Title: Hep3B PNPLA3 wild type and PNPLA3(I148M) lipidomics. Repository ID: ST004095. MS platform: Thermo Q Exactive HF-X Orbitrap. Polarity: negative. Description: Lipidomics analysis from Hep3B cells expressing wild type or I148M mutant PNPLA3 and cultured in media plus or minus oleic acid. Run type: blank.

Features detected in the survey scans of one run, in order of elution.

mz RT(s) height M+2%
796.5912 1181 3.0e4 -
317.9654 1181 2.5e4 -
294.9824 1181 2.3e4 -
228.9938 1182 2.9e4 -
739.7161 1183 2.3e4 -
299.2592 1183 2.1e4 -
703.5915 1184 2.8e4 -
692.8563 1184 2.6e4 -
1080.8618 1185 3.2e4 -
230.9859 1185 2.6e4 -
707.6928 1185 2.4e4 -
302.8345 1185 2.0e4 -
401.9256 1186 2.3e4 -
227.9665 1186 2.0e4 -
841.6273 1187 3.6e4 -
300.9200 1187 3.1e4 -
512.4774 1187 1.7e4 -
774.6441 1188 2.9e4 -
277.1445 1188 2.7e4 -
229.1079 1188 2.4e4 -
229.0901 1188 2.4e4 -
557.5035 1188 2.3e4 -
233.1545 1188 2.1e4 -
672.8597 1189 3.4e4 -
499.4185 1189 2.7e4 -
619.6037 1189 2.4e4 -
326.9741 1190 2.9e4 -
1097.8600 1190 2.7e4 -
465.4312 1190 2.6e4 -
643.5352 1190 2.4e4 -
245.9009 1190 1.9e4 -
469.4261 1190 1.8e4 -
298.9576 1190 2.0e4 -
723.6866 1191 3.2e4 -
359.0710 1191 3.2e4 -
230.9860 1191 2.5e4 -
317.9515 1192 3.5e4 -
430.0691 1193 3.7e4 -
330.0363 1193 2.2e4 -
371.9011 1194 3.7e4 -
688.9574 1194 3.6e4 -
412.3878 1194 3.4e4 -
753.5743 1194 2.6e4 -
645.4386 1194 2.4e4 -
328.9036 1194 2.0e4 -
269.1313 1194 1.7e4 -
215.1286 1195 2.6e4 -
722.5885 1195 2.6e4 -
816.6067 1195 2.6e4 -
696.6582 1195 2.5e4 -
271.2281 1195 2.4e4 -
498.9165 1195 2.4e4 -
692.8557 1196 3.5e4 -
506.9819 1196 3.5e4 -
718.5747 1196 2.8e4 -
514.4546 1197 3.7e4 -
280.8984 1197 3.0e4 -
239.1288 1197 2.8e4 -
733.5658 1197 2.8e4 -
1008.9013 1197 2.7e4 -
760.5869 1197 2.5e4 -
227.9668 1197 2.2e4 -
210.9160 1198 3.2e4 -
541.4635 1198 2.3e4 -
733.7444 1198 3.5e4 -
1142.8452 1198 3.4e4 -
245.9834 1198 3.2e4 -
570.5178 1198 2.6e4 -
770.9610 1199 2.2e4 -
521.4936 1199 2.0e4 -
650.8681 1200 2.7e4 -
401.9254 1200 2.0e4 -
257.1761 1200 1.8e4 -
297.1620 1201 3.7e4 -
638.5938 1201 3.2e4 -
685.5886 1201 2.9e4 -
560.4430 1201 2.7e4 -
758.6500 1202 3.4e4 -
653.6082 1202 2.8e4 -
469.4263 1202 2.8e4 -
355.3221 1202 2.7e4 -
212.9989 1202 2.6e4 -
372.9024 1202 2.1e4 -
242.4978 1203 2.8e4 -
326.9736 1203 2.3e4 -
621.4757 1204 2.8e4 -
488.8937 1204 2.3e4 -
720.7317 1205 2.1e4 -
643.4585 1205 1.9e4 -
739.7185 1206 2.8e4 -
549.5249 1206 2.6e4 -
733.7451 1206 3.5e4 -
369.3374 1206 3.0e4 -
643.5342 1206 3.0e4 -
333.9382 1206 2.5e4 -
493.4630 1207 2.8e4 -
497.4585 1207 2.3e4 -
212.9645 1207 1.8e4 -
1019.8388 1208 3.2e4 -
688.9577 1208 3.1e4 -
